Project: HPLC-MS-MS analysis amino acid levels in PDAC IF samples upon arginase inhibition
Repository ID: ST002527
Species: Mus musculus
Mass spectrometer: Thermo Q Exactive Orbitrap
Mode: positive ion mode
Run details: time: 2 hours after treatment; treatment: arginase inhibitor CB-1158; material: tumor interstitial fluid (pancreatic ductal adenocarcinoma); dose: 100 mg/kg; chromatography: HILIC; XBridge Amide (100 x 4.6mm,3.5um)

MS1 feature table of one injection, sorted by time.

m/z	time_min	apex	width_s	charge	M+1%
67.0417	8.64	1.2e5	35	-	-
361.2090	8.64	1.0e5	6	-	-
84.0442	8.66	8.9e5	4	-	-
166.0530	8.66	7.0e5	12	-	-
299.0660	8.66	2.8e5	19	-	-
256.1874	8.66	2.4e5	13	-	-
470.2248	8.66	2.2e5	12	-	-
173.0918	8.66	1.7e5	23	-	-
191.1022	8.66	1.7e5	10	-	-
231.0971	8.66	1.6e5	12	-	-
269.0945	8.66	1.5e5	6	-	-
290.0858	8.66	1.3e5	10	-	-
171.0954	8.66	1.1e5	17	-	-
75.0568	8.66	7.7e4	14	-	-
160.0967	8.66	7.6e4	19	-	-
98.0581	8.66	5.5e4	13	-	-
64.5264	8.68	6.5e5	15	-	-
124.9989	8.68	6.2e5	13	-	-
262.1281	8.68	4.9e5	10	-	-
129.0657	8.68	4.8e5	16	-	-
313.1075	8.68	2.1e5	14	-	-
284.1059	8.68	2.0e5	15	-	-
156.0167	8.68	1.9e5	17	-	-
101.0344	8.68	1.7e5	13	-	-
98.9832	8.68	1.4e5	12	-	-
386.1671	8.68	1.4e5	9	-	-
119.0581	8.68	1.3e5	13	-	-
210.0226	8.68	1.3e5	16	-	-
257.8151	8.68	1.1e5	7	-	-
170.1286	8.68	1.0e5	23	-	-
64.7772	8.68	9.4e4	10	-	-
147.2229	8.68	8.6e4	7	-	-
346.3312	8.68	7.0e4	14	-	-
69.0272	8.68	5.9e4	7	-	-
70.0217	8.68	5.1e4	9	-	-
193.1544	8.71	7.8e5	6	-	-
336.0868	8.71	5.2e5	9	-	-
117.0656	8.71	3.7e5	13	-	-
346.0458	8.71	3.0e5	12	-	-
148.0409	8.71	2.3e5	12	-	-
465.0998	8.71	2.3e5	6	-	-
148.0698	8.71	2.2e5	12	-	-
189.1231	8.71	1.9e5	10	-	-
71.0723	8.71	1.5e5	12	-	-
486.2193	8.71	1.4e5	7	-	-
192.0239	8.71	1.4e5	10	-	-
171.0634	8.71	1.4e5	10	-	-
348.0885	8.71	1.2e5	10	-	-
97.0760	8.71	1.2e5	65	-	-
227.0332	8.71	1.1e5	10	-	-
77.0708	8.71	6.0e4	12	-	-
148.0681	8.73	4.7e5	9	-	-
147.9953	8.73	3.7e5	12	-	-
364.0636	8.73	3.3e5	9	-	-
131.0339	8.73	2.5e5	12	-	-
362.0828	8.73	2.3e5	10	-	-
60.0809	8.73	2.0e5	16	-	-
236.9921	8.73	2.0e5	20	-	-
443.1177	8.73	1.9e5	9	-	-
130.0566	8.73	1.7e5	9	-	-
357.2125	8.73	1.4e5	10	-	-
189.0867	8.73	1.3e5	7	-	-
74.0151	8.73	1.2e5	17	-	-
205.0968	8.73	1.0e5	23	-	-
201.1118	8.73	9.3e4	17	-	-
404.2054	8.73	7.8e4	16	-	-
127.0864	8.73	7.5e4	53	-	-
149.0573	8.76	8.1e5	12	-	-
153.0706	8.76	7.2e5	12	-	-
481.0740	8.76	2.5e5	7	-	-
86.0599	8.76	2.3e5	16	-	-
191.0399	8.76	1.9e5	10	-	-
473.1631	8.76	1.8e5	10	-	-
103.0581	8.76	1.1e5	19	-	-
333.0593	8.76	1.0e5	9	-	-
172.0605	8.76	9.1e4	13	-	-
117.1021	8.76	8.2e4	10	-	-
186.0161	8.76	6.3e4	6	-	-
207.9979	8.78	8.3e5	10	-	-
169.0581	8.78	8.2e5	10	-	-
296.0790	8.78	4.3e5	10	-	-
87.0440	8.78	2.2e5	12	-	-
229.1178	8.78	2.0e5	14	-	-
89.0547	8.78	1.8e5	10	-	-
176.1278	8.78	1.7e5	12	-	-
153.0767	8.78	1.2e5	10	-	-
152.1409	8.78	1.2e5	10	-	-
190.1182	8.78	1.1e5	7	-	-
214.2526	8.78	9.9e4	13	-	-
145.0969	8.78	9.1e4	16	-	-
238.0446	8.81	5.7e5	12	-	-
205.1293	8.81	3.1e5	7	-	-
371.0245	8.81	2.9e5	7	-	-
167.0215	8.81	2.3e5	7	-	-
131.0468	8.81	2.2e5	13	-	-
222.1443	8.81	1.8e5	6	-	-
392.0227	8.81	1.7e5	6	-	-
393.0063	8.81	1.4e5	6	-	-
224.1251	8.81	1.3e5	16	-	-
332.0752	8.81	1.1e5	7	-	-
